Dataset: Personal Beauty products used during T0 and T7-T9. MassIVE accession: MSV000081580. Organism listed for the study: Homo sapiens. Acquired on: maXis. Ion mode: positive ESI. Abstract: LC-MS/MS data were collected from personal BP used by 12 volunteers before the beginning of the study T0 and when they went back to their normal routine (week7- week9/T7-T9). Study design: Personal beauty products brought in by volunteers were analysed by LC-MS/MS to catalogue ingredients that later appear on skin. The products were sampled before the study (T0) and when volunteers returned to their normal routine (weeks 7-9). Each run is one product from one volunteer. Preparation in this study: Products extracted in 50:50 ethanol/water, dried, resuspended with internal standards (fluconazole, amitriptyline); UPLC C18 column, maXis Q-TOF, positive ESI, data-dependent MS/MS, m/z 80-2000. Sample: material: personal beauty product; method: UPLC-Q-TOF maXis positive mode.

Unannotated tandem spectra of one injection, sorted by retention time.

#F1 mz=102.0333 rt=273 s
strong (>30%): 79.018 88.022 100.034 97.030

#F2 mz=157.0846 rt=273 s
strong (>30%): 157.083 102.090 126.027
medium (5-30%): 128.017

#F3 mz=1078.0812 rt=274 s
strong (>30%): 157.086
medium (5-30%): 158.092 494.896 1005.519 208.889 461.326 968.070 722.434 156.203 973.291 529.810 590.835 848.570 154.098 787.229 618.101 827.741 991.260

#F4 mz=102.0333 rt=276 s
strong (>30%): 88.024 97.029 79.017 84.957
medium (5-30%): 100.026 88.008 91.049 91.023 79.115

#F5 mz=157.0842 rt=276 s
strong (>30%): 157.084 139.114 126.045 122.872 136.975 122.003

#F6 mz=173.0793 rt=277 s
strong (>30%): 173.076 150.043 132.002 114.091
medium (5-30%): 111.038
weak (<5%): 129.061

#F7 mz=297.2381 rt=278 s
strong (>30%): 297.239 222.093 83.019 97.099 205.005 257.240 239.064 275.105 140.996 275.254
medium (5-30%): 256.269 222.994 199.063 263.879

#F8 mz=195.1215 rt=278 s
strong (>30%): 176.984 151.097 176.142 147.988 172.974 170.967 143.977
medium (5-30%): 159.008 166.043

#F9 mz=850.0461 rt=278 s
strong (>30%): 807.998 320.989 319.203 251.180 808.978 770.122 423.870 850.034 847.603 811.589 431.946 517.744 717.165 569.793 451.951 563.971 685.734 749.948

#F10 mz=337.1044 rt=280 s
strong (>30%): 337.104 314.961 278.894 335.222 80.949 127.150 292.117 303.735 233.840 87.039 215.051 297.055 149.022
medium (5-30%): 265.037 319.282 324.811 216.965

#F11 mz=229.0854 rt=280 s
strong (>30%): 229.088 151.039 123.123 98.105 170.956 95.088
medium (5-30%): 109.100 95.024

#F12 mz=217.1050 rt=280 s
strong (>30%): 217.104 177.975 136.015 195.050
medium (5-30%): 163.143 181.121 202.155 200.029 133.930 170.987
weak (<5%): 198.217 110.881 114.847

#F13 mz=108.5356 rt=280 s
strong (>30%): 98.512
medium (5-30%): 97.511 87.004 98.536

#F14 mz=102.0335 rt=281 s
strong (>30%): 79.020 88.022 97.028 100.034 102.034 84.961 97.056

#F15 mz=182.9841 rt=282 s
strong (>30%): 156.138 147.077 115.951 125.019 163.026 159.967 130.140 177.977 116.951 90.947

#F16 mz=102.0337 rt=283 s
strong (>30%): 97.029 88.024 79.016 90.005 100.034
medium (5-30%): 100.064

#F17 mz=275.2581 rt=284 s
strong (>30%): 107.072 201.034 140.068 241.097 194.033
medium (5-30%): 206.997

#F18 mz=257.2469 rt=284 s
strong (>30%): 239.156 85.100 239.043 118.996 206.908 104.893 196.985 216.052 239.230 229.040 155.104
medium (5-30%): 97.095

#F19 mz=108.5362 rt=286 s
strong (>30%): 87.004 89.960 95.028 98.014 96.991

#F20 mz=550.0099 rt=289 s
strong (>30%): 526.989 107.963 331.249 507.576 528.525 335.004 189.015 398.199 540.511 113.963 531.498 348.302 115.960 410.845 184.945 259.948 271.811 247.936

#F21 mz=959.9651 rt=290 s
strong (>30%): 959.971
medium (5-30%): 957.984 940.973 747.011 398.977 919.455 456.964 450.844 886.653 630.150 436.810 875.941 562.886 776.418 795.966 294.910 690.929 818.872

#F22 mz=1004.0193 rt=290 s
strong (>30%): 943.995 944.981 620.100 157.084 635.055 581.642 945.980 602.606 959.067 769.956 594.688 830.174 705.041 710.584 906.337 313.176 614.937
medium (5-30%): 840.355

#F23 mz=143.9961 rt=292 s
strong (>30%): 122.023 100.032 91.030 102.032 97.062 111.038 120.039 121.965 109.036 103.953 104.003 125.983 143.992 125.043 84.959
medium (5-30%): 93.105

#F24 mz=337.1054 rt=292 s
strong (>30%): 337.102
medium (5-30%): 292.937 295.163 256.883 281.086 174.071 335.182 273.979

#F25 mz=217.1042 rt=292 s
strong (>30%): 105.036 173.993 140.999 192.960 118.968 126.924 133.921 194.942
medium (5-30%): 193.153 158.154 185.205

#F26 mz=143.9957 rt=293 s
strong (>30%): 99.533 84.959 117.554 111.034
medium (5-30%): 99.668 129.246

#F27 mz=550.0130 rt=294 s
strong (>30%): 526.999 533.491 541.006 543.951 515.142 246.913 293.206 80.945 450.473 538.489 391.366 531.509 453.948 157.081 431.170 533.109 304.928 385.161

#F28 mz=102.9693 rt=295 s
strong (>30%): 88.022 99.533 82.536
medium (5-30%): 79.021 88.523 90.528

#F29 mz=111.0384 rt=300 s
strong (>30%): 100.032 109.038 79.014 99.010 87.002 89.882 77.994 97.027 100.135

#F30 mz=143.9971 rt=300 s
strong (>30%): 84.957 100.038
medium (5-30%): 125.983 135.932

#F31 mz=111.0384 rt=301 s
strong (>30%): 88.023 99.010 97.028 100.036 91.026 95.032 96.009 100.014 87.002
medium (5-30%): 100.957 87.066

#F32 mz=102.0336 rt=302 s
strong (>30%): 88.022 79.016 90.022 84.957

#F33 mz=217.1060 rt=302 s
strong (>30%): 217.104
medium (5-30%): 206.969 120.076 175.035 194.939 177.019 212.957 203.134

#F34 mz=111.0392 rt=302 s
strong (>30%): 99.011 87.002 88.020 97.033 102.032 79.018 97.011
medium (5-30%): 96.011 74.930 100.010 106.041 90.949 100.135 92.916 99.984

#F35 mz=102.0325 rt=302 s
strong (>30%): 88.022 79.019
medium (5-30%): 97.034 84.957 99.950 88.926 99.996

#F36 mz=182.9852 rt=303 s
strong (>30%): 141.958 178.004 99.950 113.971 140.994 100.931 97.967 158.968 148.979 159.974
medium (5-30%): 160.969 145.066

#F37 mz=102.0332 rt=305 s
strong (>30%): 88.021 79.014 97.029

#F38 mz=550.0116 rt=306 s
strong (>30%): 526.991 535.025 396.772 413.255 510.492 361.098 540.511 432.794 526.922 328.984 522.187 320.789 531.495 131.977 358.854 497.669 443.170 358.948

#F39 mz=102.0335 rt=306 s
strong (>30%): 88.024 79.018
medium (5-30%): 84.956 97.028 89.892

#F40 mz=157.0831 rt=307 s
strong (>30%): 157.082
medium (5-30%): 134.008 115.043 135.025 126.944 131.968

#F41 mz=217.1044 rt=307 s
strong (>30%): 217.106 158.157 212.992 117.097 183.138 140.999 181.124 200.001 176.937 201.184 177.130 197.004
medium (5-30%): 117.155

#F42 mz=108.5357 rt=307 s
strong (>30%): 87.004 81.941 100.915

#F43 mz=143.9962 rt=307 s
strong (>30%): 100.032 83.084 88.022 109.038 111.038 125.985 113.035 104.005 121.965 84.960 103.097 143.996 80.096 90.911

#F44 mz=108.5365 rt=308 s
strong (>30%): 98.513
medium (5-30%): 76.179 97.515 96.013 89.508 88.796 98.562 90.945
weak (<5%): 92.269

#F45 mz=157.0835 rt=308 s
strong (>30%): 130.976
medium (5-30%): 144.896

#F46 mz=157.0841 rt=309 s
strong (>30%): 157.083 147.051

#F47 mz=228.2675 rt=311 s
strong (>30%): 228.268
medium (5-30%): 105.035 151.038 129.090 219.084 181.946 90.973 119.969 215.141 110.068 211.934
weak (<5%): 171.003 149.129 106.036 175.975 101.988

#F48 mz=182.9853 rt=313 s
strong (>30%): 159.966 179.109 127.076 140.951 141.968 106.043 171.133 105.033

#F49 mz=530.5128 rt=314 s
strong (>30%): 519.008 510.002 403.704 475.004 421.169 469.109 507.484 318.011 404.484 341.240 528.033 520.510 528.548 475.880 140.145 158.965 402.754 518.016

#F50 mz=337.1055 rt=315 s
strong (>30%): 337.105 204.840 185.043 173.011 319.283 331.216 169.957 165.048 318.117 193.189 273.989 275.231
medium (5-30%): 258.316

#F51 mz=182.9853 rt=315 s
strong (>30%): 159.970 89.939 136.115 165.007 131.975 141.961 105.038 142.051 90.947 94.067 113.967 147.094 178.979

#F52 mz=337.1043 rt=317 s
strong (>30%): 337.102 277.183 151.097 321.676 133.087
medium (5-30%): 272.920 266.985 238.984 280.116 206.145

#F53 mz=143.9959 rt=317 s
strong (>30%): 88.022 111.039 109.036 104.003 102.035 125.989
medium (5-30%): 102.142

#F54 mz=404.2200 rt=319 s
strong (>30%): 175.017 331.136 276.079 227.043 365.147 331.208 263.085 223.056 224.061 107.969 206.066 332.143 289.071 387.114 388.202 273.068 399.914 231.069

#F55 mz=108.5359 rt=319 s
strong (>30%): 87.001 98.512 97.514 96.007
medium (5-30%): 98.588 87.678 99.742

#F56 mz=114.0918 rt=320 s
strong (>30%): 114.090
medium (5-30%): 113.033 114.056

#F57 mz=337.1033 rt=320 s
strong (>30%): 337.102 285.012 213.221 199.125 261.023 169.996 303.230
medium (5-30%): 226.870 319.299 295.190 237.024 197.146 279.890 298.863 320.180 320.276 214.937 264.885

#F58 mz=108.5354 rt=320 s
strong (>30%): 87.003 98.022 86.005

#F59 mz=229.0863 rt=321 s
strong (>30%): 105.032 151.039 101.124 171.063 151.998 109.021 211.168 81.069 163.962 147.082

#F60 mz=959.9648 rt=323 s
strong (>30%): 959.969 580.094 756.785 694.854 704.239 670.741 933.881 639.184 675.992 333.790 732.935
medium (5-30%): 253.185 481.931 355.784 455.312 507.769 439.202 564.694

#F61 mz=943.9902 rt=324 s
strong (>30%): 943.993 256.944
medium (5-30%): 872.462 785.129 876.925 789.954 688.976 274.875 913.978 492.913 638.818 711.364 882.957 903.030 254.043 567.267 658.977 927.072

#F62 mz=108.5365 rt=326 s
strong (>30%): 98.513 87.003
medium (5-30%): 90.947 97.513 100.314 87.250 98.967

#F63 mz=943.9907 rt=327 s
strong (>30%): 943.989
medium (5-30%): 244.921 663.998 821.376 897.858 514.799 877.978 690.448 125.027 348.149 403.125 813.283 410.930 597.085 537.723 578.888 620.917 758.645

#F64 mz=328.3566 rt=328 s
strong (>30%): 328.358
medium (5-30%): 238.222 201.127 311.240 221.151 294.251 316.018 185.072 311.209 223.077 310.935 326.350 157.081 163.949 253.143

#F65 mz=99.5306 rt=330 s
strong (>30%): 97.030 88.022 91.022

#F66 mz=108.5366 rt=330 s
strong (>30%): 96.009 80.976 97.013 90.952
medium (5-30%): 87.003

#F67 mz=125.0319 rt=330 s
strong (>30%): 125.027 124.036 124.083 124.058 125.083 124.018

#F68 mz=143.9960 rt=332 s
strong (>30%): 111.040 143.997 84.961 100.032 88.027 83.050 121.972 91.028 125.987

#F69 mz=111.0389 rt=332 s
strong (>30%): 88.021 97.027 106.032 100.011 99.012 87.007 89.023
medium (5-30%): 96.011 108.015 106.051 100.994 98.868

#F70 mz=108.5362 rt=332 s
strong (>30%): 98.511 97.515
medium (5-30%): 105.013 87.002 89.960
weak (<5%): 89.506 97.379

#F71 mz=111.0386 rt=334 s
strong (>30%): 97.027 87.004 96.007 99.011 100.030
medium (5-30%): 88.023 99.034 102.040

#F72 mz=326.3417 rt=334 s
strong (>30%): 326.341
medium (5-30%): 285.277 309.237 168.037 283.705 127.148 134.999 259.125 164.145 316.099 324.252 78.892 267.157 267.265
weak (<5%): 210.190 253.938 159.208 208.883

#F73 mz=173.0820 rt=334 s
strong (>30%): 135.964 131.938 149.941 144.008

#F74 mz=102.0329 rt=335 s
strong (>30%): 88.022 97.030 79.020
medium (5-30%): 88.995
